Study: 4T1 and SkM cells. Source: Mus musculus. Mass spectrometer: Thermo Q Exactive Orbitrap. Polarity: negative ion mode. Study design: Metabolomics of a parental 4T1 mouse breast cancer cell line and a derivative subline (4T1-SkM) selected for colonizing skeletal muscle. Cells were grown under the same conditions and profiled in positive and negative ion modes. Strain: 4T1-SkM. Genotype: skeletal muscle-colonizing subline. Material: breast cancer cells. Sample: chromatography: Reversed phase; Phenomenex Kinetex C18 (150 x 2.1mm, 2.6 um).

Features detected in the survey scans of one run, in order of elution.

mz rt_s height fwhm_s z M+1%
238.084 194 5.2e3 4 - -
216.089 194 4.2e3 4 - -
148.070 194 3.6e3 7 - -
99.924 195 1.3e4 9 - -
103.002 195 4.6e3 19 - -
91.002 195 3.3e3 15 - -
99.007 195 3.0e3 12 - -
702.543 195 2.7e3 5 - -
138.940 195 2.6e3 12 - -
129.031 196 4.7e3 4 - -
110.898 196 4.3e3 8 - -
212.005 196 3.1e3 11 - -
84.019 197 3.4e3 3 - -
241.084 197 2.9e3 4 - -
116.962 197 2.7e3 14 - -
617.482 197 1.5e4 44 - -
84.008 197 5.1e3 23 - -
654.461 197 3.6e3 9 - -
223.124 197 2.8e3 4 - -
534.354 198 8.9e3 30 - -
298.156 198 7.2e3 38 - -
276.054 198 3.9e3 5 - -
124.998 198 2.4e3 5 - -
116.024 198 5.4e4 3 - -
93.008 198 4.4e4 2 - -
104.024 198 3.8e4 4 - -
117.019 198 3.3e4 2 - -
102.008 198 2.3e4 7 - -
132.019 198 2.0e4 7 - -
118.003 198 1.7e4 9 - -
109.003 198 7.5e3 7 - -
175.025 198 5.0e3 6 - -
121.003 198 3.8e3 4 - -
108.019 199 4.0e4 4 - -
89.013 199 1.9e4 3 - -
103.016 199 1.8e4 4 - -
154.027 199 5.2e3 14 - -
158.010 199 4.4e3 4 - -
378.304 199 4.1e3 6 - -
571.326 199 3.6e3 4 - -
225.089 200 1.4e4 7 - -
140.024 200 6.6e3 10 - -
110.974 200 1.2e4 34 - -
125.899 200 1.0e4 10 - -
78.917 200 3.7e3 9 - -
93.000 200 3.1e3 6 - -
184.915 200 3.1e3 6 - -
780.572 200 3.0e3 5 - -
142.974 201 4.8e3 17 - -
223.019 201 3.8e3 12 - -
426.186 201 3.5e3 5 - -
138.940 201 2.8e3 5 - -
473.385 201 2.9e4 48 - -
593.373 201 2.8e4 48 - -
587.339 201 1.8e4 41 - -
133.991 201 1.3e4 37 - -
326.188 201 1.3e4 41 - -
172.957 201 9.9e3 20 - -
618.485 201 8.5e3 13 - -
701.540 201 5.7e3 16 - -
196.010 201 5.4e3 31 - -
689.581 201 5.2e3 13 - -
169.015 201 4.7e3 6 - -
307.195 201 4.5e3 18 - -
85.003 201 4.4e3 15 - -
793.580 201 3.4e3 4 - -
654.462 201 3.3e3 5 - -
266.151 201 3.2e3 18 - -
157.051 202 6.1e4 7 1 8
116.024 202 4.7e4 3 - -
122.035 202 4.5e4 7 - -
91.029 202 4.5e4 4 - -
147.030 202 4.3e4 4 - -
118.040 202 4.2e4 7 1 7
120.019 202 4.1e4 3 - -
93.008 202 3.9e4 4 - -
172.062 202 3.7e4 7 - -
117.019 202 3.6e4 3 - -
108.019 202 3.6e4 3 - -
170.046 202 3.4e4 3 - -
134.035 202 3.3e4 7 - -
155.035 202 3.0e4 3 - -
141.019 202 2.9e4 6 - -
156.031 202 2.6e4 2 - -
184.062 202 2.2e4 7 - -
143.035 202 2.1e4 4 - -
159.030 202 2.0e4 4 - -
110.035 202 1.9e4 4 - -
161.046 202 1.9e4 7 - -
182.046 202 1.9e4 3 - -
198.078 202 1.9e4 7 - -
107.024 202 1.9e4 5 - -
69.008 202 1.8e4 4 - -
148.051 202 1.8e4 8 - -
133.014 202 1.7e4 3 - -
135.030 202 1.6e4 11 - -
66.008 202 1.6e4 9 - -
173.046 202 1.6e4 7 - -
68.013 202 1.5e4 11 - -
149.046 202 1.4e4 9 - -
